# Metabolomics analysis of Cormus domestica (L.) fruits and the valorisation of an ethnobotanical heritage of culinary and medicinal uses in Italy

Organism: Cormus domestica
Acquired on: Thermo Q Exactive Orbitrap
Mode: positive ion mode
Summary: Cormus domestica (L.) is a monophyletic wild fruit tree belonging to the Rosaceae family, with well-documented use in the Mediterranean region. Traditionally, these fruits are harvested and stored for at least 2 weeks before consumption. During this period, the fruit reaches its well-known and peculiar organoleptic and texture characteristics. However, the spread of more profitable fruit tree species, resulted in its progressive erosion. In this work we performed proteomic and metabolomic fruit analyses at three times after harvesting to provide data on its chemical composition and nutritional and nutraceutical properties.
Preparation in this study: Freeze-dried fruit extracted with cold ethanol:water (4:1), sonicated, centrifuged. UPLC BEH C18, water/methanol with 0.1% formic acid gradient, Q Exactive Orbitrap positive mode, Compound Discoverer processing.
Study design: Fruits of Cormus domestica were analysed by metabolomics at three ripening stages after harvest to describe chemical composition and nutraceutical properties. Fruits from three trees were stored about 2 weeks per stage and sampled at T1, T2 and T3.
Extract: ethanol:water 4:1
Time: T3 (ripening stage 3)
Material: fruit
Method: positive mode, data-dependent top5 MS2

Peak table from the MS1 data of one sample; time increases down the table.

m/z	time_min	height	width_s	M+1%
896.769	12.00	1.7e6	13	61
116.981	12.00	7.2e5	9	-
459.348	12.00	5.5e5	14	62
408.919	12.00	5.4e5	110	-
620.488	12.01	2.9e6	3	-
353.145	12.01	7.8e5	133	-
939.689	12.01	7.7e5	5	-
960.660	12.01	7.0e5	3	-
592.457	12.03	5.4e6	3	42
585.355	12.03	4.4e6	4	36
305.138	12.03	2.1e6	3	-
631.351	12.03	1.7e6	3	-
193.013	12.03	1.4e6	3	-
141.958	12.03	7.7e5	5	-
492.441	12.04	2.0e6	3	-
880.746	12.04	4.9e5	13	-
663.453	12.05	3.1e6	3	46
722.527	12.05	3.0e6	3	50
513.370	12.05	2.6e6	3	-
736.542	12.05	1.2e6	3	-
162.991	12.07	1.1e6	68	-
149.023	12.08	1.8e6	14	-
116.990	12.11	6.0e5	42	-
149.023	12.13	1.6e6	5	-
145.049	12.13	1.5e6	21	-
659.522	12.13	6.1e5	3	-
141.958	12.15	9.3e5	13	-
877.725	12.16	3.6e6	14	62
149.006	12.16	8.5e5	13	-
183.026	12.16	4.7e5	118	-
133.002	12.19	4.9e5	132	-
197.078	12.20	9.8e5	130	-
203.062	12.20	4.6e5	12	-
498.901	12.21	2.0e6	111	-
231.047	12.21	8.3e5	157	-
893.699	12.21	7.8e5	13	-
696.846	12.21	6.2e5	102	-
259.094	12.21	4.7e5	116	-
143.032	12.23	5.0e5	181	-
209.078	12.24	6.8e5	128	-
255.156	12.25	1.6e6	130	-
149.018	12.26	7.0e5	11	-
566.888	12.28	1.4e6	111	-
281.172	12.28	6.6e5	125	-
171.063	12.30	4.8e5	142	-
86.096	12.32	9.3e5	126	-
169.083	12.32	6.0e5	114	-
180.136	12.33	6.8e5	145	-
269.136	12.34	6.3e5	121	-
215.052	12.34	4.9e5	136	-
157.047	12.36	6.7e5	131	-
362.926	12.38	4.1e6	112	7
149.023	12.38	1.8e6	14	-
560.871	12.38	1.4e6	98	-
628.859	12.38	8.6e5	98	-
183.063	12.38	7.7e5	130	-
249.157	12.40	6.8e5	126	-
898.786	12.41	6.4e5	12	-
770.850	12.41	5.7e5	97	-
906.750	12.41	5.5e5	11	-
379.282	12.41	5.1e5	59	-
639.496	12.41	4.7e5	6	-
237.109	12.42	1.2e6	130	-
231.084	12.42	5.4e5	119	-
919.714	12.44	1.8e6	16	62
149.018	12.44	7.6e5	14	-
116.982	12.44	6.6e5	21	-
127.123	12.44	6.2e5	119	-
136.073	12.44	6.0e5	123	-
384.871	12.44	5.3e5	99	-
141.958	12.45	7.4e5	12	-
215.125	12.45	7.1e5	146	-
90.978	12.45	5.7e5	9	-
145.049	12.46	1.3e6	6	-
172.988	12.46	7.4e5	33	-
448.863	12.48	1.3e6	102	-
241.141	12.48	1.3e6	130	-
305.157	12.48	8.0e5	134	-
301.075	12.48	7.6e5	127	-
245.078	12.48	6.0e5	119	-
272.944	12.49	1.2e6	120	-
120.102	12.49	1.0e6	142	-
149.023	12.53	1.6e6	18	-
380.876	12.53	1.3e6	105	-
382.872	12.53	7.5e5	94	-
764.833	12.54	5.6e5	111	-
171.074	12.54	5.1e5	58	-
204.957	12.57	1.5e6	119	-
128.143	12.57	7.0e5	137	-
516.850	12.57	5.6e5	100	-
201.037	12.58	1.6e6	144	-
149.006	12.58	1.0e6	36	-
251.125	12.58	5.2e5	137	-
430.913	12.59	3.3e6	113	-
853.725	12.59	1.5e6	17	69
172.988	12.59	7.7e5	22	-
133.040	12.59	4.7e5	7	-
116.143	12.61	3.7e6	140	-
227.954	12.61	1.0e6	113	-
223.130	12.61	5.0e5	119	-
203.061	12.61	4.9e5	23	-
100.112	12.61	4.8e5	140	-
450.860	12.62	8.0e5	86	-
173.078	12.63	2.6e6	131	-
173.042	12.63	1.6e6	149	-
253.141	12.63	1.6e6	130	-
237.146	12.63	9.3e5	129	-
171.099	12.65	3.3e6	130	-
217.104	12.65	2.2e6	148	-
136.112	12.65	5.4e5	181	-
103.131	12.66	1.3e6	151	-
131.162	12.66	1.2e6	160	-
174.061	12.66	9.2e5	73	-
108.081	12.66	8.3e5	130	-
193.083	12.66	5.8e5	123	-
340.932	12.66	5.8e5	119	-
356.909	12.67	2.9e6	114	-
169.047	12.67	5.9e5	105	-
548.503	12.69	4.7e6	3	42
294.939	12.69	4.0e6	113	-
576.535	12.69	2.6e6	4	38
492.884	12.69	1.6e6	103	-
239.125	12.69	1.5e6	164	-
560.503	12.69	1.2e6	3	-
475.414	12.69	1.2e6	4	-
107.049	12.69	1.0e6	4	-
335.125	12.69	5.9e5	120	-
281.048	12.70	3.2e6	126	-
168.996	12.70	1.6e6	99	-
149.007	12.70	9.0e5	42	-
702.863	12.70	7.6e5	103	-
80.948	12.70	7.4e5	164	-
156.954	12.70	5.4e5	76	-
133.030	12.70	4.8e5	36	-
186.118	12.70	4.7e5	113	-
213.146	12.71	1.7e6	157	-
239.161	12.71	1.7e6	130	-
641.511	12.71	8.1e5	6	-
424.896	12.73	2.4e6	113	-
302.144	12.73	2.3e6	130	-
297.196	12.73	1.2e6	134	-
145.049	12.73	1.2e6	13	-
187.057	12.73	1.0e6	126	-
634.876	12.73	1.0e6	110	-
129.030	12.74	2.0e6	91	-
216.922	12.74	1.1e6	113	-
452.858	12.74	5.5e5	86	-
116.990	12.75	6.2e5	34	-
145.049	12.78	1.2e6	5	-
87.083	12.78	4.8e5	19	-
349.183	12.79	4.8e5	138	-
304.894	12.81	7.7e5	35	-
157.083	12.82	4.6e6	130	8
327.178	12.82	9.7e5	130	-
89.115	12.82	8.2e5	120	-
90.978	12.82	5.5e5	3	-
253.104	12.82	4.8e5	140	-
162.992	12.86	1.2e6	7	-
236.907	12.86	6.9e5	27	-
133.030	12.86	5.7e5	6	-
116.981	12.87	7.3e5	13	-
200.134	12.88	1.1e6	67	-
267.033	12.88	5.6e5	122	-
141.088	12.90	1.1e6	87	-
129.052	12.91	5.9e6	142	-
245.115	12.91	8.6e5	129	-
880.744	12.92	5.2e6	19	33
225.109	12.92	1.7e6	164	-
197.114	12.92	6.2e5	112	-
324.217	12.92	6.0e5	61	-
289.925	12.92	5.3e5	108	-
229.141	12.94	8.3e5	128	-
183.099	12.94	5.0e5	94	-
186.045	12.95	7.3e5	229	-
303.897	12.95	5.6e5	103	-
201.109	12.96	2.7e6	114	-
242.925	12.96	6.6e5	105	-
312.888	12.98	3.6e6	115	-
314.885	12.98	2.2e6	113	-
874.784	12.98	7.3e5	21	-
145.954	12.99	1.0e6	81	-
387.057	12.99	8.1e5	128	-
170.957	12.99	5.4e5	113	-
185.078	12.99	5.2e5	121	-
116.981	13.00	1.3e6	11	-
897.719	13.00	7.7e5	12	-
110.009	13.00	7.4e5	65	-
510.834	13.00	6.0e5	16	-
554.854	13.00	5.2e5	15	-
444.843	13.00	5.1e5	8	-
152.947	13.01	6.1e6	106	-
151.045	13.01	4.9e6	87	15
130.987	13.01	4.6e6	64	-
137.066	13.01	2.9e6	91	-
244.901	13.01	2.8e6	112	-
166.061	13.01	2.1e6	88	-
246.898	13.01	1.7e6	113	-
350.892	13.01	1.7e6	10	-
236.071	13.01	1.7e6	132	-
211.094	13.01	1.2e6	128	-
418.879	13.01	1.1e6	13	-
181.083	13.01	1.0e6	130	-
486.867	13.01	9.2e5	10	-
139.073	13.01	7.2e5	49	-
223.094	13.01	6.5e5	61	-
185.115	13.03	5.2e6	126	-
105.040	13.03	5.0e6	84	14
184.973	13.03	4.2e6	112	-
161.029	13.03	3.5e6	68	12
119.019	13.03	3.5e6	81	13
119.055	13.03	3.0e6	66	14
282.905	13.03	2.3e6	8	-
116.990	13.03	1.6e6	13	-
151.081	13.03	1.3e6	61	-
248.897	13.03	1.1e6	108	-
249.045	13.03	9.8e5	129	-
279.093	13.03	7.9e5	130	-
285.167	13.03	5.2e5	119	-
87.083	13.03	5.0e5	4	-
252.961	13.03	4.8e5	42	-
246.944	13.04	4.8e6	8	-
149.005	13.04	2.4e6	5	-
149.007	13.04	2.3e6	11	-
278.970	13.04	2.1e6	8	-
896.718	13.04	2.0e6	14	-
214.917	13.04	1.8e6	9	-
267.039	13.04	1.2e6	14	-
208.940	13.04	1.2e6	18	-
247.012	13.04	1.1e6	15	-
141.138	13.04	1.0e6	106	-
442.846	13.04	8.2e5	23	-
178.010	13.04	7.2e5	12	-
448.357	13.04	6.9e5	8	-
314.931	13.04	6.0e5	9	-
212.935	13.04	5.8e5	16	-
262.992	13.04	4.8e5	9	-
297.049	13.05	1.2e6	15	-
182.041	13.05	9.8e5	14	-
310.867	13.05	9.7e5	13	-
190.038	13.05	8.7e5	14	-
223.049	13.05	8.5e5	14	-
140.961	13.05	7.5e5	25	-
230.966	13.05	6.3e5	12	-
76.047	13.05	6.2e5	136	-
126.989	13.05	6.0e5	15	-
164.929	13.05	6.0e5	17	-
129.959	13.05	5.9e5	18	-
88.991	13.07	5.4e6	16	-
131.961	13.07	4.0e6	47	-
306.871	13.07	2.7e6	11	-
123.983	13.07	1.8e6	17	-
374.859	13.07	1.3e6	19	-
617.511	13.07	1.1e6	8	-
203.060	13.07	7.3e5	21	-
338.232	13.07	6.5e5	66	-
112.007	13.07	6.1e5	13	-
184.995	13.07	5.5e5	12	-
895.714	13.08	3.2e6	15	-
240.881	13.08	2.4e6	11	-
176.914	13.08	2.2e6	15	-
178.910	13.08	1.5e6	17	-
163.027	13.08	1.5e6	16	-
316.884	13.08	1.5e6	111	-
88.952	13.08	1.4e6	16	-
235.085	13.08	1.3e6	14	-
308.868	13.08	1.3e6	13	-
409.271	13.08	1.3e6	13	-
186.994	13.08	9.5e5	13	-
195.018	13.08	9.3e5	15	-
119.981	13.08	9.0e5	11	-
376.856	13.08	8.6e5	13	-
462.792	13.08	7.7e5	8	-
138.989	13.08	7.3e5	16	-
364.861	13.08	6.5e5	10	-
338.897	13.08	6.5e5	16	-
113.107	13.08	5.8e5	66	-
103.978	13.08	5.6e5	14	-
416.373	13.08	5.5e5	28	-
136.004	13.08	5.2e5	4	-
255.120	13.08	5.2e5	128	-
282.996	13.08	5.1e5	4	-
102.970	13.09	5.9e6	17	-
121.987	13.09	4.7e6	16	-
306.932	13.09	3.8e6	10	-
205.005	13.09	3.5e6	12	-
116.107	13.09	2.9e6	32	-
173.029	13.09	2.5e6	79	-
184.985	13.09	2.4e6	15	-
168.947	13.09	2.4e6	13	-
116.981	13.09	2.4e6	10	-
199.011	13.09	2.3e6	14	-
145.954	13.09	2.3e6	14	-
118.982	13.09	2.1e6	11	-
429.240	13.09	2.0e6	14	27
259.066	13.09	2.0e6	16	-
172.971	13.09	1.8e6	7	-
136.954	13.09	1.8e6	15	-
143.997	13.09	1.7e6	14	-
262.916	13.09	1.5e6	13	-
242.880	13.09	1.5e6	11	-
162.005	13.09	1.4e6	14	-
117.982	13.09	1.3e6	22	-
102.091	13.09	1.2e6	86	-
209.033	13.09	1.2e6	13	-
170.978	13.09	1.1e6	15	-
131.001	13.09	1.1e6	15	-
203.058	13.09	1.1e6	14	-
159.990	13.09	1.1e6	11	-
174.967	13.09	1.0e6	7	-
109.959	13.09	1.0e6	12	-
190.990	13.09	8.7e5	13	-
157.002	13.09	8.0e5	14	-
124.976	13.09	7.7e5	16	-
292.916	13.09	7.5e5	8	-
585.355	13.09	6.9e5	14	-
146.003	13.09	6.9e5	12	-
464.791	13.09	6.8e5	7	-
400.869	13.09	6.6e5	5	-
281.908	13.09	6.1e5	7	-
290.954	13.09	5.7e5	9	-
366.859	13.09	5.4e5	7	-
311.937	13.09	5.0e5	5	-
139.988	13.09	5.0e5	7	-
230.890	13.09	4.7e5	6	-
143.959	13.10	5.3e6	14	-
122.096	13.10	1.9e6	28	-
179.978	13.10	1.4e6	14	-
279.911	13.10	1.1e6	11	-
190.979	13.10	1.1e6	13	-
208.011	13.10	1.0e6	15	-
428.829	13.10	9.9e5	7	-
424.835	13.10	9.4e5	8	-
186.981	13.10	9.3e5	18	-
290.918	13.10	9.3e5	11	-
210.936	13.10	8.3e5	18	-
258.892	13.10	7.9e5	7	-
155.001	13.10	7.8e5	17	-
112.922	13.10	7.7e5	14	-
333.897	13.10	7.7e5	10	-
169.960	13.10	7.1e5	11	-
188.991	13.10	6.9e5	12	-
460.796	13.10	6.8e5	6	-
254.933	13.10	6.8e5	14	-
362.864	13.10	6.7e5	8	-
131.995	13.10	5.6e5	14	-
548.402	13.10	5.5e5	7	-
192.976	13.10	5.4e5	11	-
318.856	13.10	5.3e5	8	-
265.180	13.10	5.1e5	22	-
114.974	13.10	5.0e5	9	-
210.007	13.10	4.8e5	7	-
249.101	13.10	4.7e5	10	-
96.963	13.12	5.9e6	13	-
160.960	13.12	4.9e6	13	18
98.959	13.12	4.1e6	11	-
159.982	13.12	3.2e6	13	-
131.975	13.12	3.1e6	15	-
100.958	13.12	3.1e6	13	-
294.877	13.12	3.1e6	10	-
296.874	13.12	3.0e6	11	-
105.963	13.12	2.6e6	12	-
298.872	13.12	2.4e6	10	-
108.926	13.12	2.1e6	12	-
116.990	13.12	2.0e6	11	-
286.883	13.12	1.9e6	10	-
127.964	13.12	1.5e6	17	-
146.949	13.12	1.4e6	11	-
334.894	13.12	1.4e6	9	-
110.923	13.12	1.2e6	13	-
167.963	13.12	1.2e6	14	-
300.869	13.12	1.1e6	9	-
426.831	13.12	1.1e6	9	-
256.895	13.12	1.1e6	12	-
339.898	13.12	1.0e6	10	-
119.982	13.12	9.1e5	21	-
286.959	13.12	8.9e5	14	-
182.902	13.12	8.8e5	18	-
99.960	13.12	7.9e5	11	-
116.948	13.12	7.5e5	14	-
123.003	13.12	7.4e5	5	-
85.963	13.12	7.2e5	14	-
392.810	13.12	6.7e5	6	-
97.951	13.12	6.7e5	6	-
217.074	13.12	6.7e5	15	-
112.975	13.12	6.4e5	12	-
266.026	13.12	5.1e5	13	-
122.975	13.13	5.9e6	17	-
238.884	13.13	4.0e6	11	-
134.958	13.13	3.9e6	16	-
202.970	13.13	3.6e6	13	18
205.988	13.13	3.5e6	14	-
192.008	13.13	3.4e6	14	-
643.527	13.13	2.7e6	4	54
132.983	13.13	2.4e6	19	-
149.018	13.13	1.9e6	8	-
209.000	13.13	1.8e6	12	-
191.023	13.13	1.7e6	17	-
118.964	13.13	1.7e6	17	-
192.979	13.13	1.3e6	22	-
337.900	13.13	1.1e6	11	-
